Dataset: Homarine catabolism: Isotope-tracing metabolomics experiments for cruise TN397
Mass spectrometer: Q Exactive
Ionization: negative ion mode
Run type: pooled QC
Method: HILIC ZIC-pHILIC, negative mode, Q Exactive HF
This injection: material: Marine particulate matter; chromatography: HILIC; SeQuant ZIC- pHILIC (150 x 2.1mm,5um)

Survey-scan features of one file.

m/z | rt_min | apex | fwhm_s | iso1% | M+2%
239.106 | 0.31 | 8.1e4 | 42 | - | -
117.091 | 0.31 | 6.9e4 | 96 | - | -
61.027 | 0.33 | 9.6e4 | 16 | - | -
61.037 | 0.33 | 6.9e4 | 21 | - | -
154.061 | 0.33 | 4.9e4 | 10 | - | -
200.057 | 0.33 | 4.9e4 | 16 | - | -
97.040 | 0.34 | 3.6e5 | 14 | - | -
61.115 | 0.34 | 2.4e5 | 15 | - | -
119.035 | 0.34 | 8.3e4 | 11 | - | -
203.093 | 0.34 | 8.1e4 | 25 | - | -
189.089 | 0.34 | 6.5e4 | 14 | - | -
223.073 | 0.34 | 4.9e4 | 15 | - | -
123.067 | 0.36 | 1.8e5 | 25 | - | -
137.046 | 0.36 | 1.1e5 | 7 | - | -
166.062 | 0.36 | 1.1e5 | 5 | - | -
68.024 | 0.36 | 8.7e4 | 22 | - | -
139.062 | 0.36 | 6.2e4 | 11 | - | -
193.073 | 0.36 | 5.6e4 | 12 | - | -
61.036 | 0.38 | 1.1e5 | 21 | - | -
114.935 | 0.39 | 8.4e4 | 15 | - | -
110.071 | 0.39 | 7.2e4 | 23 | - | -
293.176 | 0.39 | 7.1e4 | 40 | - | -
84.044 | 0.41 | 1.1e5 | 13 | - | -
118.040 | 0.42 | 5.5e5 | 28 | - | -
161.082 | 0.42 | 2.0e5 | 18 | - | -
95.060 | 0.42 | 1.3e5 | 8 | - | -
213.089 | 0.42 | 1.2e5 | 17 | - | -
117.020 | 0.42 | 1.1e5 | 4 | - | -
196.062 | 0.42 | 9.4e4 | 27 | - | -
155.035 | 0.42 | 9.3e4 | 23 | - | -
105.982 | 0.42 | 6.8e4 | 9 | - | -
134.054 | 0.42 | 6.0e4 | 53 | - | -
182.047 | 0.42 | 5.4e4 | 10 | - | -
251.105 | 0.42 | 5.4e4 | 9 | - | -
97.003 | 0.42 | 5.2e4 | 11 | - | -
238.128 | 0.42 | 5.1e4 | 14 | - | -
137.054 | 0.42 | 4.9e4 | 13 | - | -
61.017 | 0.44 | 5.4e5 | 7 | - | -
61.027 | 0.44 | 1.0e5 | 11 | - | -
248.766 | 0.44 | 7.0e4 | 5 | - | -
218.104 | 0.45 | 5.8e4 | 19 | - | -
237.089 | 0.47 | 5.5e4 | 20 | - | -
114.935 | 0.50 | 6.8e4 | 4 | - | -
98.955 | 0.51 | 5.4e4 | 7 | - | -
171.138 | 0.53 | 6.5e4 | 13 | - | -
199.170 | 0.53 | 6.4e4 | 35 | - | -
116.927 | 0.54 | 3.4e5 | 50 | - | -
214.080 | 0.56 | 9.0e4 | 32 | - | -
201.089 | 0.57 | 9.5e4 | 10 | - | -
211.073 | 0.57 | 5.5e4 | 14 | - | -
114.935 | 0.59 | 7.6e4 | 9 | - | -
157.011 | 0.59 | 5.2e4 | 17 | - | -
61.002 | 0.62 | 1.3e5 | 9 | - | -
96.019 | 0.62 | 5.7e4 | 7 | - | -
213.089 | 0.65 | 1.0e5 | 10 | - | -
134.046 | 0.65 | 5.9e4 | 41 | - | -
171.067 | 0.67 | 4.9e5 | 35 | - | -
119.060 | 0.67 | 1.8e5 | 35 | - | -
156.056 | 0.67 | 1.1e5 | 13 | - | -
176.082 | 0.67 | 6.9e4 | 17 | - | -
117.019 | 0.67 | 6.1e4 | 12 | - | -
98.955 | 0.67 | 5.0e4 | 6 | - | -
238.127 | 0.67 | 5.0e4 | 41 | - | -
170.046 | 0.68 | 5.3e4 | 6 | - | -
176.093 | 0.68 | 5.0e4 | 12 | - | -
61.027 | 0.70 | 1.1e5 | 39 | - | -
117.019 | 0.71 | 1.1e5 | 7 | - | -
132.039 | 0.71 | 5.3e4 | 8 | - | -
119.043 | 0.71 | 5.0e4 | 14 | - | -
61.006 | 0.73 | 7.2e4 | 12 | - | -
91.039 | 0.73 | 5.0e4 | 13 | - | -
166.061 | 0.74 | 9.1e4 | 11 | - | -
94.003 | 0.76 | 8.7e4 | 10 | - | -
76.987 | 0.77 | 4.3e5 | 10 | - | -
115.014 | 0.77 | 6.8e4 | 18 | - | -
61.036 | 0.79 | 9.0e4 | 20 | - | -
228.070 | 0.79 | 5.2e4 | 27 | - | -
114.935 | 0.82 | 8.1e4 | 10 | - | -
164.057 | 0.82 | 4.9e4 | 15 | - | -
108.056 | 0.83 | 3.9e5 | 46 | - | -
123.067 | 0.83 | 2.2e5 | 32 | - | -
80.024 | 0.83 | 1.2e5 | 12 | - | -
117.019 | 0.83 | 9.8e4 | 5 | - | -
193.073 | 0.83 | 7.9e4 | 21 | - | -
116.034 | 0.83 | 6.4e4 | 16 | - | -
93.019 | 0.83 | 5.3e4 | 20 | - | -
221.154 | 0.86 | 6.2e4 | 11 | - | -
61.003 | 0.88 | 1.2e5 | 19 | - | -
114.935 | 0.89 | 6.8e4 | 5 | - | -
213.089 | 0.91 | 1.6e5 | 20 | - | -
216.089 | 0.91 | 1.5e5 | 12 | - | -
146.046 | 0.91 | 1.2e5 | 5 | - | -
155.035 | 0.91 | 9.8e4 | 12 | - | -
169.051 | 0.91 | 8.6e4 | 18 | - | -
132.039 | 0.91 | 7.7e4 | 22 | - | -
121.059 | 0.91 | 7.7e4 | 47 | - | -
215.105 | 0.91 | 7.4e4 | 10 | - | -
96.044 | 0.91 | 7.1e4 | 41 | - | -
105.982 | 0.91 | 6.9e4 | 19 | - | -
200.057 | 0.91 | 6.4e4 | 43 | - | -
218.105 | 0.91 | 6.4e4 | 5 | - | -
230.105 | 0.91 | 6.2e4 | 43 | - | -
223.073 | 0.91 | 6.2e4 | 32 | - | -
131.060 | 0.91 | 5.8e4 | 9 | - | -
189.089 | 0.91 | 5.7e4 | 18 | - | -
152.082 | 0.91 | 5.4e4 | 18 | - | -
98.966 | 0.94 | 6.1e5 | 31 | - | -
210.078 | 0.94 | 1.0e5 | 6 | - | -
93.028 | 0.94 | 8.1e4 | 50 | - | -
134.046 | 0.94 | 5.1e4 | 7 | - | -
76.987 | 0.98 | 5.0e5 | 12 | - | -
104.024 | 0.98 | 2.1e5 | 16 | - | -
85.003 | 0.98 | 5.6e4 | 5 | - | -
157.011 | 0.98 | 5.4e4 | 21 | - | -
179.093 | 0.98 | 5.3e4 | 16 | - | -
173.082 | 1.00 | 2.7e5 | 68 | - | -
248.766 | 1.00 | 6.1e4 | 11 | - | -
172.070 | 1.00 | 5.2e4 | 9 | - | -
198.078 | 1.01 | 1.8e5 | 18 | - | -
102.055 | 1.01 | 1.7e5 | 74 | - | -
160.051 | 1.01 | 1.6e5 | 16 | - | -
165.077 | 1.01 | 1.4e5 | 31 | - | -
94.040 | 1.01 | 1.3e5 | 17 | - | -
204.088 | 1.01 | 1.1e5 | 6 | - | -
115.029 | 1.01 | 9.0e4 | 38 | - | -
176.093 | 1.01 | 6.7e4 | 21 | - | -
178.073 | 1.01 | 6.6e4 | 15 | - | -
122.035 | 1.03 | 6.1e5 | 13 | - | -
147.067 | 1.03 | 5.5e5 | 35 | 8 | -
138.066 | 1.03 | 3.6e5 | 32 | - | -
172.062 | 1.03 | 3.2e5 | 18 | - | -
144.056 | 1.03 | 2.8e5 | 51 | - | -
135.067 | 1.03 | 2.6e5 | 38 | - | -
162.078 | 1.03 | 2.3e5 | 37 | - | -
148.062 | 1.03 | 2.0e5 | 11 | - | -
161.046 | 1.03 | 2.0e5 | 15 | - | -
174.078 | 1.03 | 1.9e5 | 18 | - | -
119.024 | 1.03 | 1.7e5 | 20 | - | -
160.062 | 1.03 | 1.5e5 | 23 | - | -
202.073 | 1.03 | 1.5e5 | 15 | - | -
98.035 | 1.03 | 1.5e5 | 31 | - | -
158.046 | 1.03 | 1.4e5 | 12 | - | -
122.071 | 1.03 | 1.2e5 | 23 | - | -
166.061 | 1.03 | 1.2e5 | 18 | - | -
147.030 | 1.03 | 1.2e5 | 4 | - | -
117.020 | 1.03 | 1.2e5 | 13 | - | -
201.089 | 1.03 | 1.1e5 | 6 | - | -
149.082 | 1.03 | 1.1e5 | 32 | - | -
187.073 | 1.03 | 1.0e5 | 16 | - | -
119.035 | 1.03 | 9.1e4 | 12 | - | -
110.071 | 1.03 | 8.6e4 | 22 | - | -
241.084 | 1.03 | 8.5e4 | 10 | - | -
178.061 | 1.03 | 8.2e4 | 6 | - | -
211.073 | 1.03 | 8.1e4 | 29 | - | -
203.093 | 1.03 | 7.9e4 | 37 | - | -
114.935 | 1.03 | 7.8e4 | 15 | - | -
227.105 | 1.03 | 7.6e4 | 12 | - | -
93.020 | 1.03 | 7.6e4 | 9 | - | -
165.041 | 1.03 | 7.3e4 | 10 | - | -
177.041 | 1.03 | 7.0e4 | 6 | - | -
119.048 | 1.03 | 6.3e4 | 18 | - | -
131.043 | 1.03 | 5.9e4 | 26 | - | -
239.113 | 1.03 | 5.5e4 | 71 | - | -
214.081 | 1.05 | 8.4e4 | 8 | - | -
106.097 | 1.05 | 5.2e4 | 16 | - | -
213.074 | 1.06 | 8.9e4 | 6 | - | -
66.017 | 1.06 | 6.9e4 | 13 | - | -
246.057 | 1.09 | 6.1e4 | 10 | - | -
61.017 | 1.12 | 4.6e5 | 7 | - | -
196.062 | 1.14 | 8.5e4 | 26 | - | -
239.140 | 1.14 | 7.5e4 | 80 | - | -
192.089 | 1.14 | 4.9e4 | 15 | - | -
61.002 | 1.17 | 1.9e5 | 11 | - | -
61.005 | 1.17 | 9.9e4 | 12 | - | -
96.019 | 1.17 | 7.7e4 | 29 | - | -
117.019 | 1.18 | 5.7e4 | 10 | - | -
131.060 | 1.20 | 5.1e4 | 15 | - | -
115.075 | 1.21 | 2.0e5 | 16 | - | -
429.073 | 1.21 | 5.1e4 | 5 | - | -
151.039 | 1.21 | 4.9e4 | 12 | - | -
124.051 | 1.23 | 5.5e5 | 8 | - | -
84.019 | 1.23 | 2.9e5 | 9 | - | -
134.071 | 1.23 | 2.7e5 | 47 | - | -
107.037 | 1.23 | 1.8e5 | 44 | - | -
61.027 | 1.23 | 8.3e4 | 7 | - | -
154.061 | 1.23 | 7.7e4 | 20 | - | -
126.030 | 1.23 | 7.1e4 | 39 | - | -
191.057 | 1.23 | 6.7e4 | 47 | - | -
265.148 | 1.23 | 6.4e4 | 11 | - | -
147.055 | 1.23 | 6.1e4 | 10 | - | -
137.071 | 1.23 | 6.0e4 | 44 | - | -
91.039 | 1.23 | 5.8e4 | 9 | - | -
351.045 | 1.26 | 2.7e5 | 8 | - | -
315.064 | 1.26 | 2.0e5 | 6 | - | -
365.060 | 1.26 | 1.1e5 | 10 | - | -
239.067 | 1.26 | 9.2e4 | 10 | - | -
68.024 | 1.26 | 8.2e4 | 34 | - | -
99.055 | 1.26 | 6.4e4 | 12 | - | -
116.034 | 1.26 | 6.1e4 | 14 | - | -
119.048 | 1.26 | 5.5e4 | 9 | - | -
301.048 | 1.27 | 2.6e5 | 7 | - | -
200.094 | 1.27 | 1.3e5 | 19 | - | -
228.070 | 1.27 | 6.2e4 | 21 | - | -
243.100 | 1.27 | 5.0e4 | 6 | - | -
110.035 | 1.29 | 6.1e5 | 46 | - | -
273.186 | 1.29 | 1.6e5 | 11 | - | -
61.037 | 1.29 | 8.2e4 | 14 | - | -
150.030 | 1.29 | 8.1e4 | 49 | - | -
275.202 | 1.29 | 7.4e4 | 11 | - | -
180.077 | 1.29 | 5.2e4 | 13 | - | -
227.202 | 1.30 | 2.1e5 | 13 | - | -
317.212 | 1.30 | 2.0e5 | 9 | - | -
287.032 | 1.30 | 1.2e5 | 6 | - | -
221.154 | 1.30 | 1.0e5 | 15 | - | -
277.145 | 1.30 | 5.9e4 | 13 | - | -
165.040 | 1.30 | 5.2e4 | 14 | - | -
123.030 | 1.30 | 4.9e4 | 5 | - | -
293.176 | 1.32 | 5.8e5 | 8 | 16 | -
289.181 | 1.32 | 2.6e5 | 10 | 22 | -
225.186 | 1.32 | 2.5e5 | 8 | - | -
291.197 | 1.32 | 2.1e5 | 9 | - | -
309.171 | 1.32 | 1.4e5 | 11 | - | -
239.129 | 1.32 | 1.0e5 | 7 | - | -
251.051 | 1.32 | 8.4e4 | 7 | - | -
249.185 | 1.32 | 8.1e4 | 13 | - | -
213.186 | 1.32 | 7.4e4 | 7 | - | -
353.010 | 1.32 | 5.8e4 | 5 | - | -
116.933 | 1.32 | 5.5e4 | 33 | - | -
237.035 | 1.33 | 2.9e5 | 5 | - | -
269.212 | 1.33 | 1.3e5 | 10 | - | -
223.170 | 1.33 | 1.0e5 | 9 | - | -
251.202 | 1.33 | 1.0e5 | 9 | - | -
337.239 | 1.33 | 8.5e4 | 14 | - | -
313.181 | 1.33 | 8.2e4 | 10 | - | -
197.154 | 1.33 | 6.7e4 | 9 | - | -
323.223 | 1.35 | 1.1e5 | 12 | - | -
273.003 | 1.35 | 9.0e4 | 4 | - | -
267.197 | 1.35 | 8.6e4 | 7 | - | -
248.766 | 1.35 | 7.2e4 | 7 | - | -
241.144 | 1.35 | 6.4e4 | 6 | - | -
249.178 | 1.35 | 5.7e4 | 7 | - | -
185.154 | 1.37 | 3.1e5 | 8 | - | -
359.223 | 1.37 | 1.1e5 | 12 | - | -
401.088 | 1.37 | 9.1e4 | 6 | - | -
205.123 | 1.37 | 9.1e4 | 5 | - | -
307.192 | 1.37 | 8.7e4 | 12 | - | -
112.014 | 1.37 | 7.7e4 | 18 | - | -
249.150 | 1.37 | 5.6e4 | 8 | - | -
292.200 | 1.37 | 5.1e4 | 7 | - | -
203.013 | 1.38 | 8.5e4 | 5 | - | -
139.017 | 1.38 | 8.3e4 | 5 | - | -
143.035 | 1.38 | 7.7e4 | 5 | - | -
265.181 | 1.38 | 7.2e4 | 10 | - | -
215.165 | 1.38 | 7.0e4 | 10 | - | -
118.991 | 1.40 | 2.7e5 | 5 | - | -
179.071 | 1.40 | 1.6e5 | 6 | - | -
263.165 | 1.40 | 1.5e5 | 9 | - | -
347.186 | 1.40 | 1.2e5 | 18 | - | -
305.176 | 1.40 | 1.1e5 | 11 | - | -
309.207 | 1.40 | 9.0e4 | 12 | - | -
169.123 | 1.40 | 8.7e4 | 11 | - | -
243.196 | 1.40 | 8.0e4 | 5 | - | -
353.234 | 1.40 | 7.5e4 | 5 | - | -
226.997 | 1.40 | 5.7e4 | 5 | - | -
238.127 | 1.40 | 5.0e4 | 6 | - | -
333.207 | 1.41 | 2.9e5 | 10 | 30 | -
349.202 | 1.41 | 1.4e5 | 17 | - | -
331.192 | 1.41 | 1.2e5 | 16 | - | -
61.036 | 1.41 | 1.1e5 | 27 | - | -
213.149 | 1.41 | 1.0e5 | 9 | - | -
375.218 | 1.41 | 5.7e4 | 9 | - | -
173.118 | 1.43 | 3.1e5 | 5 | - | -
187.133 | 1.43 | 1.3e5 | 7 | - | -
313.145 | 1.43 | 1.2e5 | 9 | - | -
165.091 | 1.43 | 1.1e5 | 5 | - | -
321.171 | 1.43 | 5.4e4 | 11 | - | -
377.233 | 1.44 | 1.3e5 | 11 | - | -
288.998 | 1.44 | 1.2e5 | 5 | - | -
235.121 | 1.44 | 1.0e5 | 83 | - | -
167.107 | 1.44 | 8.1e4 | 6 | - | -
230.105 | 1.44 | 7.3e4 | 8 | - | -
148.952 | 1.44 | 7.0e4 | 4 | - | -
183.138 | 1.44 | 6.3e4 | 6 | - | -
187.073 | 1.44 | 5.7e4 | 5 | - | -
124.051 | 1.46 | 4.4e5 | 11 | - | -
221.082 | 1.46 | 1.4e5 | 6 | - | -
155.107 | 1.46 | 1.1e5 | 16 | - | -
63.999 | 1.46 | 8.6e4 | 88 | - | -
85.040 | 1.46 | 7.8e4 | 31 | - | -
329.176 | 1.46 | 7.6e4 | 17 | - | -
115.006 | 1.46 | 5.1e4 | 9 | - | -
173.005 | 1.47 | 1.5e5 | 5 | - | -
212.239 | 1.47 | 5.5e4 | 6 | - | -
177.091 | 1.49 | 3.8e5 | 7 | - | -
61.115 | 1.49 | 3.2e5 | 17 | - | -
199.097 | 1.49 | 1.5e5 | 7 | - | -
155.035 | 1.49 | 7.1e4 | 13 | - | -
201.089 | 1.49 | 5.9e4 | 10 | - | -
319.140 | 1.50 | 4.6e5 | 7 | 25 | -
225.007 | 1.50 | 1.9e5 | 6 | - | -
351.218 | 1.50 | 1.5e5 | 11 | - | -
277.156 | 1.50 | 1.2e5 | 7 | - | -
169.051 | 1.50 | 7.9e4 | 13 | - | -
100.003 | 1.50 | 7.8e4 | 18 | - | -
211.097 | 1.50 | 7.7e4 | 5 | - | -
419.208 | 1.50 | 6.1e4 | 10 | - | -
212.017 | 1.50 | 5.4e4 | 11 | - | -
227.129 | 1.50 | 4.9e4 | 7 | - | -
61.001 | 1.52 | 6.0e5 | 43 | - | -
159.102 | 1.52 | 1.3e5 | 7 | - | -
80.024 | 1.52 | 9.6e4 | 30 | - | -
208.990 | 1.52 | 9.3e4 | 4 | - | -
115.050 | 1.52 | 6.0e4 | 28 | - | -
179.034 | 1.53 | 1.6e5 | 7 | - | -
311.186 | 1.53 | 1.6e5 | 8 | - | -
163.076 | 1.53 | 1.5e5 | 7 | - | -
141.001 | 1.53 | 1.4e5 | 21 | - | -
375.166 | 1.53 | 1.4e5 | 8 | - | -
173.022 | 1.53 | 1.4e5 | 6 | - | -
243.171 | 1.55 | 1.9e5 | 8 | - | -
84.019 | 1.55 | 1.8e5 | 10 | - | -
141.091 | 1.55 | 1.5e5 | 9 | - | -
185.118 | 1.55 | 1.2e5 | 10 | - | -
61.027 | 1.55 | 1.2e5 | 21 | - | -
134.059 | 1.55 | 9.9e4 | 19 | - | -
148.112 | 1.55 | 6.7e4 | 15 | - | -
101.034 | 1.55 | 5.6e4 | 67 | - | -
170.996 | 1.56 | 6.8e4 | 66 | - | -
128.034 | 1.56 | 6.5e4 | 10 | - | -
89.013 | 1.58 | 2.8e5 | 14 | - | -
61.998 | 1.58 | 1.6e5 | 233 | - | -
158.071 | 1.58 | 1.1e5 | 50 | - | -
291.161 | 1.58 | 1.1e5 | 7 | - | -
143.035 | 1.58 | 9.6e4 | 24 | - | -
216.965 | 1.58 | 8.4e4 | 6 | - | -
283.637 | 1.58 | 6.5e4 | 28 | - | -
211.073 | 1.58 | 5.7e4 | 8 | - | -
159.007 | 1.60 | 2.4e5 | 6 | - | -
214.968 | 1.60 | 2.0e5 | 6 | - | -
185.082 | 1.60 | 1.4e5 | 15 | - | -
114.935 | 1.60 | 1.3e5 | 6 | - | -
165.019 | 1.60 | 1.1e5 | 8 | - | -
157.011 | 1.60 | 1.1e5 | 12 | - | -
201.149 | 1.60 | 9.4e4 | 6 | - | -
197.081 | 1.61 | 4.1e5 | 8 | - | -
242.176 | 1.61 | 3.5e5 | 7 | - | -
108.038 | 1.61 | 1.1e5 | 14 | - | -
198.059 | 1.61 | 8.9e4 | 10 | - | -
199.073 | 1.61 | 7.8e4 | 13 | - | -
153.091 | 1.61 | 7.4e4 | 18 | - | -
212.236 | 1.61 | 6.9e4 | 10 | - | -
187.097 | 1.61 | 5.4e4 | 7 | - | -
165.040 | 1.63 | 1.4e5 | 8 | - | -
126.030 | 1.63 | 5.4e4 | 12 | - | -
263.140 | 1.64 | 7.8e4 | 7 | - | -
169.086 | 1.64 | 6.0e4 | 26 | - | -
145.086 | 1.66 | 2.3e5 | 4 | - | -
61.002 | 1.66 | 1.9e5 | 6 | - | -
238.127 | 1.66 | 5.8e4 | 22 | - | -
171.102 | 1.67 | 3.5e5 | 16 | - | -
261.128 | 1.67 | 9.4e4 | 8 | - | -
329.124 | 1.67 | 8.1e4 | 9 | - | -
222.970 | 1.67 | 5.1e4 | 8 | - | -
227.092 | 1.69 | 4.6e5 | 9 | 13 | -
229.156 | 1.69 | 2.3e5 | 7 | - | -
127.075 | 1.69 | 8.3e4 | 9 | - | -
185.027 | 1.69 | 6.5e4 | 8 | - | -
112.984 | 1.70 | 2.0e5 | 5 | - | -
213.088 | 1.70 | 9.8e4 | 7 | - | -
112.050 | 1.70 | 9.0e4 | 29 | - | -
146.054 | 1.70 | 8.4e4 | 18 | - | -
96.019 | 1.70 | 5.4e4 | 19 | - | -
116.933 | 1.72 | 5.3e4 | 29 | - | -
228.160 | 1.73 | 5.5e4 | 5 | - | -
215.092 | 1.73 | 5.1e4 | 5 | - | -
300.182 | 1.75 | 2.0e5 | 9 | - | -
61.027 | 1.75 | 1.0e5 | 13 | - | -
125.060 | 1.75 | 6.1e4 | 23 | - | -
255.088 | 1.77 | 2.8e5 | 6 | - | -
205.159 | 1.77 | 1.6e5 | 43 | - | -
99.008 | 1.77 | 6.6e4 | 14 | - | -
211.097 | 1.77 | 6.3e4 | 9 | - | -
228.089 | 1.77 | 5.7e4 | 14 | - | -
152.034 | 1.77 | 5.4e4 | 6 | - | -
223.097 | 1.77 | 5.0e4 | 8 | - | -
129.055 | 1.78 | 2.3e5 | 13 | - | -
336.328 | 1.78 | 7.6e4 | 66 | - | -
375.130 | 1.78 | 6.0e4 | 7 | - | -
61.006 | 1.78 | 5.6e4 | 6 | - | -
119.049 | 1.78 | 5.6e4 | 18 | - | -
169.013 | 1.78 | 5.1e4 | 6 | - | -
76.987 | 1.80 | 5.2e5 | 7 | - | -
224.985 | 1.80 | 1.9e5 | 6 | - | -
199.007 | 1.80 | 1.2e5 | 6 | - | -
94.004 | 1.80 | 1.0e5 | 19 | - | -
114.935 | 1.80 | 8.8e4 | 27 | - | -
160.084 | 1.80 | 7.3e4 | 10 | - | -
141.091 | 1.80 | 7.0e4 | 9 | - | -
147.084 | 1.80 | 6.9e4 | 7 | - | -
176.057 | 1.80 | 6.6e4 | 9 | - | -
